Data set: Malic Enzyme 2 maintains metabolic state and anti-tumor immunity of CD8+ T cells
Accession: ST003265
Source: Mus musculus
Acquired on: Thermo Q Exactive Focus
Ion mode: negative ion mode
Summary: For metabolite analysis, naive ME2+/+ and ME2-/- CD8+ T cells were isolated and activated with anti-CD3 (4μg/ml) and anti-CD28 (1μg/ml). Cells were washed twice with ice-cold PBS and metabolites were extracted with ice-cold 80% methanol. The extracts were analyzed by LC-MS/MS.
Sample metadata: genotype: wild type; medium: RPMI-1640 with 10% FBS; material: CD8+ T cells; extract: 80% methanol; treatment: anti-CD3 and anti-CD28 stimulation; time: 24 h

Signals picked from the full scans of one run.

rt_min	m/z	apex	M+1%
14.72	528.968	2.5e7	14
14.72	550.950	1.5e7	13
14.72	468.947	1.1e7	10
14.72	99.007	7.7e6	-
14.72	386.944	7.5e6	-
14.72	692.975	4.1e6	-
14.72	385.938	3.4e6	-
14.72	856.897	3.2e6	-
14.72	514.952	3.1e6	-
14.72	341.974	2.6e6	-
14.74	140.012	1.4e7	-
14.74	326.000	1.4e7	6
14.74	222.015	1.0e7	-
14.74	467.942	3.5e6	-
14.74	549.945	2.7e6	-
14.74	243.997	2.7e6	-
14.74	303.935	2.7e6	-
14.75	78.959	3.0e7	-
14.75	632.953	1.6e7	-
14.75	408.004	9.4e6	12
14.75	490.007	5.5e6	-
14.75	304.019	4.3e6	-
14.75	572.010	4.1e6	16
14.75	654.014	2.8e6	-
14.75	672.946	2.4e6	-
14.79	142.020	4.0e7	2
14.81	673.955	2.9e6	-
14.83	714.956	1.3e7	-
14.83	610.971	1.3e7	16
14.83	796.960	9.5e6	-
14.83	960.966	3.2e6	-
14.85	603.974	3.7e6	-
14.87	141.017	9.2e8	-
14.87	549.954	2.5e6	-
14.89	209.005	6.4e6	14
14.89	767.980	4.8e6	-
14.91	644.976	4.9e6	-
14.91	560.979	2.8e6	-
14.93	685.977	5.7e6	-
14.93	141.022	3.5e6	-
14.93	527.972	2.7e6	-
14.94	878.963	5.4e6	-
14.94	808.982	3.2e6	-
14.98	455.015	1.3e7	-
14.98	726.979	4.4e6	24
14.98	849.984	3.1e6	-
14.98	305.029	2.9e6	-
15.00	127.002	3.3e7	5
15.00	879.004	2.7e6	-
15.02	780.504	3.8e6	-
15.02	778.994	2.8e6	-
15.04	291.008	1.4e7	11
15.04	739.503	3.0e6	-
15.04	642.982	2.9e6	-
15.06	469.039	4.4e6	-
15.06	223.023	3.0e6	-
15.08	141.017	9.5e8	4
15.08	838.001	2.5e6	-
15.10	306.027	2.5e7	-
15.10	471.035	6.3e6	-
15.10	697.999	6.2e6	-
15.10	796.998	3.2e6	-
15.10	890.984	3.0e6	-
15.12	880.050	7.0e6	-
15.14	701.024	7.6e6	22
15.16	537.018	1.2e7	-
15.16	619.021	9.2e6	20
15.16	783.027	4.9e6	-
15.16	850.527	3.1e6	-
15.16	973.030	2.5e6	-
15.17	715.040	8.2e7	21
15.17	79.449	3.5e6	-
15.17	879.548	2.8e6	-
15.17	862.507	2.8e6	-
15.19	551.034	1.6e8	16
15.19	633.037	1.1e8	19
15.19	797.043	4.2e7	23
15.19	879.046	2.7e7	-
15.19	470.034	2.7e7	-
15.19	821.004	2.3e7	22
15.19	224.024	9.7e6	-
15.19	932.029	5.2e6	-
15.19	920.048	4.0e6	-
15.19	755.997	2.8e6	-
15.21	903.008	1.7e7	26
15.21	961.049	1.2e7	-
15.21	389.031	6.5e6	-
15.21	850.025	5.9e6	-
15.21	591.026	5.8e6	-
15.21	70.338	4.9e6	-
15.21	727.021	4.0e6	-
15.21	809.525	3.3e6	-
15.21	891.528	3.0e6	22
15.21	724.985	2.8e6	25
15.21	832.985	2.6e6	-
15.21	714.999	2.5e6	-
15.21	768.523	2.5e6	28
15.23	615.996	3.7e6	42
15.27	142.020	4.2e7	2
15.27	739.001	2.7e7	20
15.27	141.021	7.1e6	-
15.27	862.006	5.8e6	20
15.27	307.028	4.6e6	-
15.27	575.998	4.2e6	-
15.27	926.969	4.2e6	24
15.27	865.031	2.8e6	-
15.29	387.027	2.9e8	-
15.29	305.024	2.6e8	-
15.29	469.031	2.0e8	-
15.29	223.021	1.3e8	-
15.29	656.998	3.0e7	-
15.29	373.011	1.6e7	-
15.29	143.021	8.9e6	-
15.29	635.042	6.3e6	20
15.29	891.027	5.7e6	30
15.29	985.011	5.7e6	-
15.29	141.040	3.5e6	-
15.29	799.048	3.0e6	-
15.29	844.965	2.9e6	-
15.31	962.053	3.2e6	30
15.33	553.038	5.5e6	-
15.33	944.009	2.9e6	-
15.33	686.019	2.6e6	53
15.33	698.501	2.6e6	-
15.34	388.030	3.2e7	-
15.34	509.023	1.5e7	18
15.34	809.024	6.0e6	-
15.34	768.022	5.4e6	21
15.34	838.044	3.3e6	-
15.34	821.506	3.2e6	-
15.34	932.530	2.7e6	-
15.34	141.041	2.6e6	-
15.36	780.003	6.5e6	-
15.36	658.001	5.5e6	27
15.36	750.982	3.2e6	-
15.38	141.017	8.9e8	-
15.38	345.016	3.0e7	10
15.38	574.995	2.5e7	-
15.38	427.020	2.3e7	12
15.38	492.992	2.0e7	-
15.38	99.006	8.6e6	-
15.38	696.990	3.9e6	-
15.38	709.980	3.5e6	-
15.38	668.978	2.7e6	47
15.38	791.983	2.6e6	64
15.40	410.988	2.3e7	-
15.40	263.013	1.3e7	7
15.40	328.985	1.1e7	8
15.40	181.010	6.8e6	-
15.40	119.017	6.4e6	-
15.40	614.987	5.0e6	-
15.40	532.984	4.0e6	-
15.40	78.959	3.2e6	-
15.40	762.962	2.7e6	-
15.40	680.959	2.7e6	-
15.42	96.970	1.1e7	-
15.42	246.982	1.0e7	5
15.42	450.981	3.5e6	12
15.44	368.978	3.0e6	-
15.44	286.974	2.4e6	-
15.46	96.970	1.2e7	-
15.46	176.984	3.1e6	-
15.52	96.970	1.3e7	-
15.52	78.959	5.3e6	-
15.54	96.970	1.2e7	-
15.54	94.981	6.3e6	-
15.55	96.970	1.2e7	-
15.60	96.970	1.2e7	-
15.68	217.004	1.2e7	-
15.68	99.007	2.6e6	-
15.81	217.004	1.3e7	-
15.88	96.970	9.5e6	-
15.88	94.981	6.7e6	-
15.94	94.981	6.1e6	-
15.97	141.017	2.6e7	5
15.98	94.981	6.4e6	-
16.00	217.004	1.4e7	-
16.01	89.025	3.4e6	-
16.05	94.981	6.2e6	-
16.06	141.017	2.2e7	-
16.09	96.970	8.9e6	-
16.20	89.025	4.0e6	-
16.21	217.004	1.6e7	-
16.21	174.993	2.9e6	-
16.23	96.970	8.5e6	-
16.26	94.981	6.0e6	-
16.32	96.970	7.9e6	-
16.34	94.981	5.4e6	-
16.34	78.959	3.3e6	-
16.37	217.004	1.7e7	-
16.38	96.970	8.4e6	-
16.38	119.017	2.9e6	-
16.40	94.981	6.0e6	-
16.43	141.017	1.8e7	-
16.43	217.004	1.6e7	-
16.43	89.025	4.0e6	-
16.55	141.017	1.7e7	-
16.55	96.970	7.5e6	-
16.58	78.959	2.9e6	-
16.59	94.981	5.5e6	-
16.62	217.004	1.7e7	-
16.62	96.970	7.4e6	-
16.62	94.981	5.4e6	-
16.62	119.017	2.7e6	-
16.65	141.017	1.8e7	-
16.65	174.993	3.3e6	-
16.69	94.981	5.5e6	-
16.75	89.025	4.5e6	-
16.78	141.017	1.6e7	-
16.79	78.959	3.0e6	-
16.91	217.004	1.8e7	-
16.91	141.017	1.5e7	-
16.91	94.981	6.6e6	-
16.91	96.970	6.3e6	-
16.94	96.970	7.0e6	-
16.94	89.025	4.2e6	-
16.97	131.083	5.3e6	5
17.02	141.017	1.5e7	-
17.10	94.981	6.8e6	-
17.11	78.959	2.5e6	-
17.16	141.017	1.4e7	-
17.16	94.981	7.4e6	-
17.17	89.025	4.1e6	-
17.28	141.017	1.2e7	-
17.28	96.970	5.2e6	-
17.43	217.004	1.5e7	-
17.43	141.017	1.3e7	-
17.51	217.004	1.5e7	-
17.51	94.981	6.9e6	-
17.55	217.004	1.5e7	-
17.55	141.017	1.2e7	-
17.58	173.105	1.2e7	-
17.61	131.083	3.7e6	-
17.63	217.004	1.7e7	-
17.63	94.981	7.7e6	-
17.63	89.025	4.4e6	-
17.63	174.993	2.8e6	-
17.64	119.017	3.5e6	-
17.72	217.004	1.5e7	-
17.79	141.017	1.2e7	-
17.79	172.958	2.4e6	-
17.81	217.004	1.5e7	-
17.81	94.981	7.7e6	-
17.86	141.017	1.1e7	-
17.86	89.025	3.9e6	-
17.87	94.981	7.2e6	-
17.92	89.025	4.2e6	-
17.98	141.017	1.1e7	-
18.04	217.004	1.6e7	-
18.04	94.981	7.1e6	-
18.04	174.993	2.7e6	-
18.11	96.970	3.7e6	-
18.13	89.025	4.2e6	-
18.19	94.981	7.0e6	-
18.30	94.981	7.1e6	-
18.30	89.025	4.2e6	-
18.31	141.017	1.0e7	-
18.31	96.970	3.6e6	-
18.37	141.017	1.0e7	-
18.37	94.981	7.1e6	-
18.37	119.017	3.3e6	-
18.39	89.025	4.1e6	-
18.46	89.025	4.2e6	-
18.51	217.004	1.5e7	-
18.51	96.970	3.5e6	-
18.59	94.981	7.1e6	-
18.65	96.970	3.0e6	-
18.65	172.958	2.4e6	-
18.68	89.025	3.9e6	-
18.77	94.981	7.0e6	-
18.83	89.025	4.2e6	-
18.92	89.025	4.4e6	-
18.94	217.004	1.5e7	-
19.03	89.025	4.5e6	-
19.04	96.970	3.2e6	-
19.07	94.981	7.1e6	-
19.09	89.025	4.5e6	-
19.10	258.927	2.5e6	-
19.13	141.017	8.6e6	-
19.13	96.970	3.4e6	-
19.27	217.004	1.4e7	-
19.27	94.981	7.1e6	-
19.35	141.017	7.9e6	-
19.38	217.004	1.4e7	-
19.38	119.017	2.9e6	-
19.39	89.025	4.6e6	-
19.48	89.025	4.4e6	-
19.61	94.981	6.7e6	-
19.64	89.025	4.8e6	-
19.65	141.017	8.1e6	-
19.65	94.981	7.0e6	-
19.67	217.004	1.4e7	-
19.76	172.958	2.6e6	-
19.77	94.981	6.9e6	-
19.82	89.025	4.8e6	-
19.85	217.004	1.4e7	-
19.85	141.017	7.7e6	-
19.87	94.981	7.2e6	-
19.93	217.004	1.4e7	-
19.93	89.025	4.6e6	-
19.97	89.025	4.7e6	-
20.02	201.026	1.1e7	-
20.02	94.981	6.7e6	-
20.06	89.025	4.7e6	-
20.06	172.958	2.6e6	-
20.06	96.970	2.5e6	-
20.15	94.981	6.6e6	-
20.17	217.004	1.3e7	-
20.17	119.017	2.6e6	-
20.20	89.025	4.3e6	-
20.25	172.958	2.6e6	-
20.28	94.981	6.5e6	-
20.31	201.026	1.1e7	-
20.46	94.981	6.8e6	-
20.46	89.025	4.8e6	-
20.47	141.017	6.8e6	-
20.60	217.004	1.2e7	-
20.61	94.981	6.7e6	-
20.61	89.025	4.6e6	-
20.69	94.981	6.9e6	-
20.75	89.025	4.7e6	-
20.87	94.981	6.9e6	-
20.95	89.025	4.5e6	-
21.02	217.004	1.1e7	-
21.05	89.025	4.9e6	-
21.08	94.981	7.1e6	-
21.20	94.981	6.6e6	-
21.31	94.981	6.8e6	-
21.48	94.981	6.9e6	-
21.57	89.025	4.9e6	-
21.63	89.025	5.0e6	-
21.66	119.017	2.7e6	-
21.69	94.981	7.3e6	-
21.86	89.025	4.8e6	-
21.98	94.981	7.2e6	-
22.01	94.981	7.1e6	-
22.10	94.981	7.6e6	-
22.16	89.025	4.5e6	-
22.25	89.025	4.8e6	-
22.35	89.025	4.6e6	5
22.36	94.981	7.6e6	-
22.50	89.025	4.4e6	-
22.53	89.025	4.6e6	-
22.60	94.981	8.3e6	-
22.76	94.981	6.8e6	-
22.77	119.017	3.0e6	-
22.79	89.025	4.6e6	-
22.86	94.981	7.7e6	-
22.92	89.025	4.0e6	-
22.94	94.981	8.0e6	-
23.00	89.025	4.7e6	-
23.00	119.017	3.1e6	-
23.02	141.017	4.8e6	-
23.06	94.981	7.7e6	-
23.06	89.025	4.7e6	-
23.18	94.981	7.7e6	-
23.28	119.017	2.9e6	-
23.31	94.981	7.9e6	-
23.31	141.017	5.2e6	-
23.44	94.981	7.2e6	-
23.47	89.025	4.7e6	-
23.63	94.981	8.0e6	-
23.63	119.017	3.2e6	-
23.66	94.981	7.8e6	-
23.70	94.981	7.5e6	-
23.72	89.025	4.4e6	-
23.73	94.981	7.4e6	-
23.79	119.017	2.8e6	-
23.82	94.981	7.0e6	-
23.86	94.981	7.4e6	-
23.89	89.025	4.8e6	-
23.92	94.981	7.5e6	-
24.02	89.025	4.5e6	-
24.07	94.981	8.2e6	-
24.07	119.017	3.2e6	-
24.13	89.025	4.4e6	-
24.24	141.017	6.1e6	-
24.31	89.025	4.6e6	-
24.34	119.017	3.2e6	-
24.42	141.017	6.8e6	-
24.50	89.025	4.2e6	-
24.51	94.981	8.1e6	-
24.59	94.981	7.5e6	-
24.60	89.025	4.4e6	-
24.78	94.981	7.7e6	-
24.81	89.025	4.4e6	-
24.83	119.017	3.3e6	-
24.86	94.981	8.3e6	-
24.91	172.958	6.5e6	-
24.92	94.981	9.5e6	-
24.92	141.017	6.2e6	-
24.98	89.025	4.3e6	-
25.01	172.958	1.5e7	-
25.01	119.017	5.0e6	-
25.03	196.995	4.0e6	-
25.03	155.002	3.0e6	-
25.04	250.055	4.3e6	16
25.04	76.970	3.3e6	-
25.07	232.925	7.9e6	-
25.07	292.892	5.3e6	-
